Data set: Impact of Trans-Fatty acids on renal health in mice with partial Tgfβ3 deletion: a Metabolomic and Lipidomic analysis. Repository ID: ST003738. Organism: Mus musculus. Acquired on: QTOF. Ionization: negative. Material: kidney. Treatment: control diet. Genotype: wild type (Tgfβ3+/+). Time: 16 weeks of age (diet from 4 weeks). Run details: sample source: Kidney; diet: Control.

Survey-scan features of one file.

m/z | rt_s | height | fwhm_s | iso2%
1041.550 | 899 | 1.4e3 | 37 | -
235.925 | 900 | 1.8e3 | 14 | -
974.558 | 900 | 1.2e3 | 29 | -
777.563 | 901 | 3.1e3 | 33 | -
999.534 | 902 | 1.1e3 | 31 | -
983.518 | 903 | 2.7e3 | 35 | -
966.536 | 903 | 2.2e3 | 37 | -
1040.540 | 903 | 1.4e3 | 29 | -
951.507 | 903 | 1.3e3 | 38 | -
981.522 | 904 | 2.7e3 | 36 | -
1050.498 | 904 | 2.1e3 | 36 | 48
352.852 | 904 | 1.1e3 | 9 | -
1012.541 | 904 | 1.0e3 | 15 | -
940.549 | 905 | 2.9e3 | 34 | -
870.548 | 905 | 1.5e3 | 14 | -
1018.495 | 905 | 1.2e3 | 41 | 63
376.928 | 905 | 1.1e3 | 128 | -
907.575 | 905 | 1.0e3 | 28 | -
252.997 | 905 | 9.8e2 | 38 | -
801.611 | 906 | 2.7e3 | 26 | -
950.506 | 906 | 2.4e3 | 33 | -
1095.493 | 906 | 1.3e3 | 38 | -
1009.539 | 906 | 1.1e3 | 43 | -
973.556 | 907 | 2.6e3 | 35 | -
1118.484 | 907 | 9.8e2 | 27 | -
923.629 | 908 | 2.6e3 | 14 | -
780.411 | 908 | 1.7e3 | 18 | -
892.087 | 908 | 9.7e2 | 26 | -
751.458 | 909 | 2.7e3 | 17 | -
770.383 | 909 | 1.8e3 | 19 | 52
725.459 | 909 | 1.7e3 | 16 | -
760.353 | 909 | 1.1e3 | 18 | -
122.930 | 909 | 9.7e2 | 8 | -
882.608 | 910 | 1.1e3 | 26 | -
968.102 | 910 | 1.1e3 | 31 | -
821.552 | 910 | 9.8e2 | 36 | -
166.994 | 911 | 1.1e3 | 39 | -
986.451 | 912 | 1.7e3 | 14 | 55
903.481 | 912 | 1.4e3 | 15 | -
978.130 | 914 | 3.2e3 | 75 | 38
872.454 | 914 | 1.4e3 | 19 | -
970.484 | 914 | 1.0e3 | 20 | -
243.889 | 914 | 1.0e3 | 28 | -
917.451 | 915 | 3.5e3 | 14 | -
1140.760 | 915 | 1.8e3 | 11 | -
976.491 | 915 | 1.6e3 | 17 | -
709.461 | 916 | 1.6e3 | 15 | -
963.138 | 916 | 1.3e3 | 94 | -
950.556 | 916 | 1.1e3 | 21 | -
1004.687 | 916 | 9.6e2 | 9 | -
1052.494 | 916 | 9.6e2 | 14 | -
928.567 | 917 | 1.3e3 | 17 | -
1022.537 | 917 | 1.1e3 | 7 | -
188.948 | 917 | 1.0e3 | 41 | -
299.937 | 918 | 1.1e3 | 30 | -
68.996 | 918 | 1.0e3 | 7 | -
352.860 | 919 | 1.6e3 | 18 | -
967.106 | 919 | 1.1e3 | 88 | -
821.637 | 919 | 1.0e3 | 13 | -
1004.045 | 920 | 3.0e3 | 11 | -
127.870 | 920 | 2.4e3 | 29 | -
962.137 | 920 | 2.0e3 | 93 | -
934.460 | 920 | 1.7e3 | 17 | -
1027.049 | 920 | 1.2e3 | 14 | -
128.932 | 920 | 1.0e3 | 26 | -
94.918 | 921 | 1.1e3 | 12 | -
884.503 | 922 | 1.8e3 | 16 | -
726.535 | 923 | 1.5e3 | 19 | -
934.524 | 923 | 1.0e3 | 12 | -
481.973 | 923 | 9.8e2 | 84 | -
893.452 | 924 | 1.7e3 | 15 | -
136.909 | 924 | 1.3e3 | 40 | -
920.556 | 924 | 1.2e3 | 6 | -
128.877 | 924 | 1.1e3 | 97 | -
894.467 | 925 | 2.7e3 | 17 | -
674.513 | 925 | 2.4e3 | 12 | -
1023.440 | 925 | 2.2e3 | 15 | -
962.459 | 925 | 1.2e3 | 19 | -
297.047 | 926 | 1.8e3 | 213 | -
920.497 | 926 | 1.7e3 | 8 | -
978.453 | 926 | 1.6e3 | 17 | -
952.505 | 926 | 1.3e3 | 43 | -
1072.436 | 926 | 1.0e3 | 8 | -
1091.426 | 926 | 9.8e2 | 18 | -
1004.454 | 927 | 2.2e3 | 11 | 42
941.474 | 927 | 1.8e3 | 21 | -
921.487 | 927 | 1.6e3 | 14 | -
968.488 | 927 | 1.5e3 | 13 | -
957.465 | 927 | 1.5e3 | 27 | -
951.462 | 927 | 1.3e3 | 33 | -
930.580 | 928 | 2.4e3 | 14 | -
1030.704 | 928 | 1.9e3 | 10 | -
955.545 | 928 | 1.6e3 | 15 | -
1024.442 | 928 | 1.5e3 | 23 | -
994.495 | 928 | 1.3e3 | 11 | -
977.475 | 928 | 1.3e3 | 10 | -
1008.533 | 928 | 1.2e3 | 40 | -
938.528 | 928 | 1.2e3 | 14 | -
988.486 | 928 | 1.1e3 | 12 | -
1003.451 | 929 | 1.6e3 | 15 | -
762.546 | 930 | 1.5e3 | 24 | -
1024.518 | 930 | 1.2e3 | 37 | -
942.476 | 930 | 1.0e3 | 17 | -
888.469 | 931 | 2.7e3 | 13 | 49
225.007 | 931 | 1.3e3 | 47 | -
887.464 | 932 | 2.0e3 | 17 | -
890.567 | 932 | 1.5e3 | 22 | -
373.045 | 932 | 1.4e3 | 202 | -
909.455 | 933 | 2.0e3 | 40 | -
901.509 | 933 | 2.0e3 | 40 | -
241.058 | 933 | 1.7e3 | 173 | -
1032.476 | 933 | 9.7e2 | 29 | -
473.283 | 934 | 2.1e3 | 204 | -
920.480 | 934 | 1.3e3 | 20 | -
979.450 | 935 | 3.9e3 | 32 | -
916.468 | 935 | 2.5e3 | 24 | -
928.514 | 935 | 2.2e3 | 29 | -
901.434 | 935 | 1.1e3 | 16 | -
877.516 | 935 | 9.9e2 | 17 | -
953.472 | 936 | 3.8e3 | 21 | -
929.509 | 936 | 2.3e3 | 22 | -
902.439 | 936 | 2.2e3 | 18 | 55
902.596 | 936 | 1.4e3 | 23 | -
914.531 | 937 | 3.2e3 | 22 | -
830.946 | 937 | 2.4e3 | 133 | -
964.484 | 937 | 2.2e3 | 28 | -
943.486 | 937 | 2.1e3 | 21 | -
925.511 | 937 | 1.5e3 | 25 | -
1534.085 | 937 | 1.2e3 | 12 | 51
984.457 | 937 | 1.0e3 | 25 | -
866.463 | 938 | 3.1e3 | 18 | 29
876.514 | 938 | 1.7e3 | 18 | -
494.969 | 938 | 1.2e3 | 200 | -
283.264 | 938 | 1.2e3 | 31 | -
1029.398 | 938 | 9.8e2 | 27 | -
954.476 | 939 | 2.6e3 | 19 | -
864.512 | 939 | 2.5e3 | 25 | -
880.520 | 939 | 1.9e3 | 26 | -
851.515 | 939 | 1.7e3 | 18 | -
899.491 | 939 | 9.8e2 | 19 | -
303.233 | 940 | 2.2e3 | 19 | -
971.507 | 940 | 1.8e3 | 36 | -
269.131 | 940 | 1.8e3 | 52 | -
392.976 | 940 | 1.4e3 | 232 | -
988.693 | 940 | 1.4e3 | 15 | -
965.485 | 941 | 1.2e3 | 34 | -
74.991 | 941 | 1.1e3 | 28 | -
1048.441 | 942 | 1.9e3 | 38 | -
1025.451 | 942 | 1.8e3 | 35 | -
915.534 | 942 | 1.7e3 | 24 | -
1047.437 | 942 | 1.3e3 | 54 | -
798.540 | 942 | 1.3e3 | 32 | -
895.945 | 942 | 1.1e3 | 244 | -
824.498 | 943 | 1.1e3 | 30 | -
771.568 | 943 | 1.0e3 | 30 | -
777.473 | 945 | 3.7e3 | 14 | -
751.475 | 945 | 3.1e3 | 14 | -
786.370 | 945 | 1.3e3 | 20 | 75
763.497 | 945 | 1.1e3 | 14 | -
727.459 | 945 | 9.8e2 | 10 | -
948.506 | 946 | 1.2e3 | 35 | -
806.426 | 947 | 3.5e3 | 16 | -
796.397 | 947 | 3.2e3 | 18 | -
809.608 | 947 | 1.9e3 | 60 | -
970.500 | 948 | 2.5e3 | 39 | -
761.575 | 948 | 1.9e3 | 14 | -
792.448 | 948 | 1.3e3 | 16 | -
782.418 | 948 | 1.0e3 | 17 | -
990.564 | 949 | 2.9e3 | 33 | -
737.531 | 949 | 2.6e3 | 22 | -
912.563 | 949 | 2.5e3 | 27 | -
240.061 | 949 | 2.4e3 | 221 | -
1007.537 | 949 | 1.5e3 | 47 | -
968.560 | 949 | 1.1e3 | 55 | -
833.598 | 951 | 2.9e3 | 43 | -
911.564 | 952 | 3.8e3 | 22 | -
313.078 | 952 | 1.9e3 | 212 | -
762.557 | 952 | 1.1e3 | 8 | -
924.587 | 953 | 2.1e3 | 81 | -
1000.521 | 953 | 2.0e3 | 35 | -
816.553 | 953 | 2.0e3 | 19 | -
844.561 | 953 | 1.5e3 | 37 | -
984.541 | 953 | 1.3e3 | 54 | -
294.181 | 953 | 9.7e2 | 43 | -
1014.708 | 954 | 3.2e3 | 14 | 28
851.570 | 954 | 1.7e3 | 63 | -
991.567 | 954 | 1.6e3 | 40 | -
1008.538 | 954 | 1.3e3 | 47 | -
637.559 | 954 | 1.0e3 | 11 | -
1031.536 | 955 | 2.1e3 | 38 | -
976.520 | 955 | 1.4e3 | 49 | -
815.597 | 955 | 1.2e3 | 73 | -
158.940 | 955 | 1.1e3 | 7 | -
1002.524 | 955 | 1.1e3 | 57 | -
900.574 | 956 | 1.9e3 | 37 | -
636.557 | 957 | 2.6e3 | 12 | -
1032.536 | 958 | 1.5e3 | 40 | -
846.455 | 958 | 1.2e3 | 22 | -
845.451 | 958 | 1.0e3 | 16 | -
795.571 | 959 | 1.7e3 | 33 | -
